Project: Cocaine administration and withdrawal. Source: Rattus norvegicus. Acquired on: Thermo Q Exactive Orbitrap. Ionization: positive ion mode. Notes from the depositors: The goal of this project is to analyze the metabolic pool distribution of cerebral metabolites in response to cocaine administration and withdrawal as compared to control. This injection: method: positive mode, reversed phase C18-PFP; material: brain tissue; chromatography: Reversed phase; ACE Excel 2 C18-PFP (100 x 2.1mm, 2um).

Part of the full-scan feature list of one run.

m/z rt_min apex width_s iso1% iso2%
146.2 0.51 1.0e6 4 - -
136.9 0.55 2.8e6 4 19 26
178.8 0.55 5.1e5 3 - -
133.1 0.55 5.0e5 4 15 25
166.1 0.55 4.1e5 4 - -
246.8 0.55 2.1e5 4 - -
180.0 0.55 1.8e5 3 - -
121.1 0.55 1.8e5 4 - -
164.8 0.55 1.7e6 4 - -
218.8 0.55 1.1e6 4 - -
105.1 0.55 9.6e5 4 13 -
119.1 0.55 7.5e5 4 - -
232.8 0.55 5.3e5 4 - -
219.9 0.55 3.0e5 4 - -
233.9 0.55 2.1e5 4 - -
123.0 0.56 6.3e6 4 14 15
150.9 0.56 3.8e6 4 15 18
166.9 0.56 6.2e5 4 - -
103.3 0.56 5.0e5 3 - -
220.9 0.56 3.6e5 4 18 -
180.9 0.56 2.6e5 4 - -
89.3 0.56 1.7e5 3 - -
234.8 0.57 2.4e5 4 23 19
163.0 0.57 2.1e5 4 - -
147.1 0.58 3.6e6 2 8 4
185.1 0.62 1.9e5 3 - -
168.9 0.62 5.9e5 3 - -
191.0 0.62 4.8e5 3 - -
107.0 0.62 4.6e5 3 - -
207.0 0.62 2.9e5 3 - -
274.9 0.62 2.2e5 3 - -
342.8 0.62 1.9e5 2 - -
494.7 0.63 1.8e5 3 13 -
426.7 0.63 1.5e5 2 - -
213.1 0.64 4.1e5 2 - -
194.1 0.64 3.3e5 3 - -
252.9 0.64 5.2e5 2 - -
197.2 0.64 2.0e5 2 - -
128.1 0.64 1.8e5 1 - -
104.2 0.65 2.2e7 1 5 6
